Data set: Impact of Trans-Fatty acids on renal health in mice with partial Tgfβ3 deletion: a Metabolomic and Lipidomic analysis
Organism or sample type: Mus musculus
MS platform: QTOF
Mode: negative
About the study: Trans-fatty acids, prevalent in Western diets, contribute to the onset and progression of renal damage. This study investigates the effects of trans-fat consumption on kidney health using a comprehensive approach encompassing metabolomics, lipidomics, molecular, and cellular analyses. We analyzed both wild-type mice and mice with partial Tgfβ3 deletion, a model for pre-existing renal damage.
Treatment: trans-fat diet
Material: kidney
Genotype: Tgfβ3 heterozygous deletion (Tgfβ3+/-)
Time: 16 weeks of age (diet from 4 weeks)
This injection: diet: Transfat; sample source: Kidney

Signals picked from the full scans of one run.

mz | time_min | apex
162.839 | 14.16 | 9.7e2
352.865 | 14.18 | 9.9e2
1085.471 | 14.18 | 9.4e2
794.528 | 14.18 | 9.1e2
392.976 | 14.18 | 9.0e2
949.495 | 14.18 | 8.3e2
939.537 | 14.19 | 1.9e3
906.110 | 14.19 | 1.2e3
1036.553 | 14.19 | 1.2e3
774.538 | 14.21 | 9.9e2
1013.052 | 14.23 | 1.2e3
954.102 | 14.23 | 9.6e2
121.029 | 14.23 | 8.4e2
680.058 | 14.24 | 2.6e3
868.543 | 14.24 | 2.3e3
146.955 | 14.24 | 1.2e3
999.527 | 14.24 | 9.5e2
918.477 | 14.26 | 1.2e3
301.932 | 14.26 | 8.6e2
429.048 | 14.26 | 8.4e2
823.567 | 14.28 | 2.3e3
933.447 | 14.28 | 1.9e3
993.484 | 14.28 | 1.0e3
135.902 | 14.29 | 2.3e3
352.860 | 14.29 | 1.3e3
180.918 | 14.29 | 1.1e3
869.547 | 14.29 | 9.3e2
890.120 | 14.29 | 9.0e2
934.452 | 14.31 | 2.0e3
948.492 | 14.31 | 1.3e3
129.867 | 14.31 | 1.1e3
903.522 | 14.31 | 9.6e2
810.549 | 14.33 | 2.6e3
919.477 | 14.33 | 1.2e3
673.500 | 14.33 | 1.0e3
1002.441 | 14.33 | 1.0e3
295.994 | 14.33 | 9.2e2
814.501 | 14.33 | 9.2e2
160.842 | 14.34 | 1.0e3
819.543 | 14.34 | 1.0e3
